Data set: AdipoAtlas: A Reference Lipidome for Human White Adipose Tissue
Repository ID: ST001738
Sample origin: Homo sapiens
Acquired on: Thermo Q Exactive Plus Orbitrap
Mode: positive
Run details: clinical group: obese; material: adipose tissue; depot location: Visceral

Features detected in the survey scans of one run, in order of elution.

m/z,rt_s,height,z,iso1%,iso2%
166.109,164,2.2e5,-,-,-
245.151,164,2.1e5,-,-,-
192.125,165,1.4e6,-,-,-
178.109,165,1.3e6,-,-,-
190.109,165,1.2e6,-,-,-
177.114,165,7.6e5,-,-,-
161.082,165,7.4e5,-,-,-
217.120,165,5.7e5,-,-,-
231.136,165,5.7e5,-,-,-
202.109,165,5.3e5,-,-,-
254.175,165,4.5e5,-,-,-
229.120,165,3.5e5,-,-,-
158.093,165,3.2e5,-,-,-
698.365,165,2.9e5,1,33,-
876.590,165,2.9e5,2,90,-
193.109,165,2.6e5,-,-,-
193.175,165,2.3e5,-,-,-
215.104,165,2.1e5,-,-,-
162.103,165,1.9e5,-,-,-
270.279,165,2.3e6,1,19,-
430.961,165,9.6e5,-,-,-
176.093,165,9.0e5,-,-,-
609.903,165,8.1e5,-,-,-
252.929,165,4.7e5,-,-,-
323.974,165,4.1e5,-,-,-
164.093,165,3.7e5,-,-,-
152.101,165,3.7e5,-,-,-
206.104,165,3.4e5,-,-,-
150.103,165,3.4e5,-,-,-
183.088,165,3.3e5,-,-,-
156.077,165,2.8e5,-,-,-
205.120,165,2.6e5,-,-,-
156.113,165,2.5e5,-,-,-
203.104,165,2.5e5,-,-,-
235.167,165,2.3e5,-,-,-
194.104,165,2.2e5,-,-,-
241.120,165,2.0e5,-,-,-
302.306,166,1.7e6,1,23,-
339.188,166,1.6e6,1,19,-
258.980,166,6.3e5,-,-,-
236.149,166,5.8e5,-,-,-
289.287,166,4.4e5,-,-,-
601.440,166,4.0e5,-,-,-
316.285,166,2.4e5,-,-,-
162.149,166,2.4e5,-,-,-
216.196,166,2.1e5,-,-,-
279.155,166,1.6e6,-,-,-
249.219,166,4.2e5,-,-,-
259.381,166,3.2e5,-,-,-
256.264,166,2.7e5,-,-,-
260.201,166,2.7e5,-,-,-
359.483,166,2.4e5,-,-,-
314.306,166,2.4e5,-,-,-
264.196,167,1.4e6,1,17,-
609.401,167,1.0e6,1,30,-
310.272,167,3.3e5,-,-,-
214.095,167,2.5e5,-,-,-
288.282,167,8.8e5,-,-,-
213.078,167,2.4e5,-,-,-
304.264,168,2.6e6,1,23,-
165.114,168,1.5e6,-,-,-
280.227,168,5.1e5,-,-,-
188.093,168,2.8e5,-,-,-
183.124,168,2.4e5,-,-,-
362.759,168,1.7e6,2,43,-
361.170,168,1.5e6,-,-,-
399.247,168,6.5e5,-,-,-
244.227,168,4.6e5,-,-,-
167.093,168,4.4e5,-,-,-
216.125,168,2.4e5,-,-,-
242.175,169,1.7e6,3,38,-
508.385,169,2.2e5,-,-,-
288.300,169,5.2e5,-,-,-
214.095,169,3.3e5,-,-,-
224.114,170,8.9e5,1,12,-
316.212,170,3.3e5,-,-,-
399.748,170,2.3e5,-,-,-
374.263,170,2.0e5,-,-,-
736.503,171,2.8e5,2,87,-
362.173,171,2.2e5,-,-,-
384.363,171,2.1e6,1,34,-
418.343,171,4.6e5,1,22,-
350.269,171,3.7e5,-,-,-
177.055,172,7.1e5,-,-,-
327.239,172,4.3e5,-,-,-
214.085,172,3.6e5,-,-,-
391.285,172,2.1e5,-,-,-
292.248,173,7.7e5,1,16,-
251.064,173,2.4e5,-,-,-
226.015,174,4.9e5,-,-,-
189.994,175,7.1e5,-,-,-
214.095,175,3.5e5,-,-,-
233.054,175,2.1e5,-,-,-
207.967,175,2.0e5,-,-,-
219.175,175,2.1e6,1,17,-
208.005,175,1.1e6,-,-,-
242.186,175,5.7e5,1,16,-
154.985,175,5.5e5,-,-,-
248.994,175,4.1e5,-,-,-
250.989,175,2.4e5,-,-,-
